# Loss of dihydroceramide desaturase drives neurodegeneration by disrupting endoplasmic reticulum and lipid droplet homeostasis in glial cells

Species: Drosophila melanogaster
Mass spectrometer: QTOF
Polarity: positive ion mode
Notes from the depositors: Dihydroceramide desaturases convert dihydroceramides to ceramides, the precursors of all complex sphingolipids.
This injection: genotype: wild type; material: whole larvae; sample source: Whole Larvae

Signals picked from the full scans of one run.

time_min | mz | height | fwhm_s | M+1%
14.99 | 1487.542 | 3.0e3 | 4 | 58
14.99 | 976.481 | 1.9e3 | 9 | 57
14.99 | 1509.066 | 1.6e3 | 9 | -
14.99 | 100.076 | 1.5e3 | 16 | -
15.00 | 1143.301 | 2.4e3 | 8 | 139
15.00 | 700.490 | 1.8e3 | 20 | -
15.00 | 876.504 | 1.6e3 | 10 | 84
15.01 | 954.498 | 3.9e3 | 9 | 54
15.01 | 1474.079 | 1.8e3 | 5 | 82
15.01 | 1521.574 | 1.6e3 | 6 | -
15.01 | 1207.291 | 1.5e3 | 6 | -
15.02 | 465.394 | 8.8e3 | 7 | -
15.02 | 672.540 | 2.7e3 | 7 | 48
15.02 | 816.613 | 2.5e3 | 18 | -
15.02 | 776.030 | 2.1e3 | 7 | 98
15.02 | 824.528 | 2.1e3 | 9 | 66
15.02 | 1153.300 | 2.1e3 | 5 | 114
15.02 | 1508.064 | 1.7e3 | 9 | -
15.02 | 1186.294 | 1.6e3 | 5 | -
15.02 | 1191.305 | 1.4e3 | 6 | -
15.03 | 1157.814 | 7.9e3 | 7 | -
15.03 | 1516.105 | 4.5e3 | 5 | -
15.03 | 483.405 | 2.0e3 | 9 | -
15.03 | 1585.064 | 1.7e3 | 3 | 75
15.04 | 1179.305 | 2.1e3 | 6 | 144
15.04 | 767.545 | 1.1e4 | 7 | 107
15.04 | 1534.583 | 8.1e3 | 5 | 275
15.04 | 1145.315 | 4.6e3 | 6 | 130
15.04 | 466.397 | 3.5e3 | 6 | -
15.04 | 775.529 | 2.9e3 | 6 | -
15.04 | 1574.067 | 2.2e3 | 4 | 66
15.05 | 1523.085 | 7.6e3 | 6 | 186
15.05 | 1510.578 | 2.6e3 | 8 | 119
15.05 | 675.507 | 2.3e3 | 7 | -
15.05 | 1574.570 | 1.8e3 | 5 | -
15.05 | 1522.075 | 1.7e3 | 6 | -
15.05 | 1585.564 | 1.6e3 | 4 | -
15.05 | 1190.301 | 1.6e3 | 6 | 118
15.06 | 1486.083 | 9.3e3 | 7 | 97
15.06 | 1591.076 | 2.0e3 | 4 | 91
15.07 | 184.073 | 6.5e3 | 8 | -
15.07 | 885.655 | 3.6e3 | 11 | -
15.07 | 840.506 | 2.1e3 | 9 | -
15.07 | 1180.807 | 2.1e3 | 7 | -
15.07 | 1536.581 | 1.5e3 | 5 | 198
15.08 | 1510.075 | 2.4e3 | 8 | 129
15.08 | 800.590 | 1.8e3 | 13 | -
15.08 | 1517.067 | 1.8e3 | 4 | -
15.09 | 886.658 | 2.1e3 | 11 | -
15.10 | 782.495 | 8.9e3 | 6 | 48
15.10 | 1500.042 | 2.0e3 | 3 | 130
15.11 | 915.513 | 1.5e3 | 5 | -
15.12 | 815.609 | 7.8e3 | 13 | -
15.12 | 788.595 | 1.9e3 | 15 | -
15.12 | 1122.275 | 1.7e3 | 4 | 140
15.12 | 1477.038 | 1.5e3 | 5 | 101
15.13 | 1466.018 | 6.9e3 | 5 | 103
15.13 | 285.239 | 1.7e3 | 6 | -
15.13 | 1466.518 | 1.7e3 | 4 | 62
15.13 | 721.502 | 8.9e3 | 6 | 45
15.14 | 743.483 | 9.7e3 | 6 | 46
15.14 | 822.621 | 2.2e3 | 6 | 56
15.14 | 702.508 | 1.7e3 | 13 | -
15.15 | 800.443 | 1.9e3 | 11 | -
15.15 | 1408.983 | 1.6e3 | 5 | 102
15.16 | 1397.955 | 6.5e3 | 5 | 98
15.16 | 775.595 | 6.5e3 | 8 | -
15.16 | 510.424 | 2.4e3 | 6 | 22
15.16 | 1419.940 | 1.8e3 | 6 | 87
15.17 | 726.447 | 8.6e3 | 9 | 43
15.18 | 732.455 | 8.2e3 | 11 | 47
15.18 | 886.436 | 2.3e3 | 11 | 51
15.18 | 727.506 | 1.6e3 | 11 | -
15.18 | 509.420 | 7.2e3 | 6 | -
15.18 | 1039.813 | 4.7e3 | 5 | 85
15.18 | 575.411 | 1.4e3 | 6 | -
15.19 | 610.541 | 7.9e3 | 5 | 52
15.19 | 538.446 | 2.8e3 | 7 | 51
15.19 | 100.076 | 1.7e3 | 52 | -
15.19 | 123.088 | 1.6e3 | 11 | -
15.19 | 209.190 | 1.6e3 | 6 | -
15.19 | 122.054 | 1.5e3 | 11 | -
15.20 | 529.455 | 2.3e3 | 6 | -
15.20 | 596.524 | 2.2e3 | 7 | 38
15.20 | 582.510 | 2.2e3 | 6 | 44
15.20 | 1549.029 | 1.8e3 | 5 | 71
15.21 | 760.031 | 1.5e3 | 6 | -
15.22 | 610.574 | 7.8e3 | 14 | 44
15.22 | 774.527 | 2.1e3 | 5 | 38
15.22 | 550.380 | 1.7e3 | 7 | 30
15.23 | 905.511 | 4.2e3 | 7 | 51
15.23 | 899.501 | 3.1e3 | 5 | 46
15.23 | 453.394 | 2.3e3 | 6 | 38
15.23 | 543.403 | 2.2e3 | 8 | -
15.23 | 773.520 | 2.0e3 | 6 | -
15.23 | 776.595 | 4.8e3 | 9 | 45
15.23 | 447.346 | 2.6e3 | 61 | -
15.23 | 962.669 | 2.5e3 | 6 | 71
15.23 | 600.519 | 2.1e3 | 31 | -
15.25 | 493.387 | 1.1e4 | 5 | 36
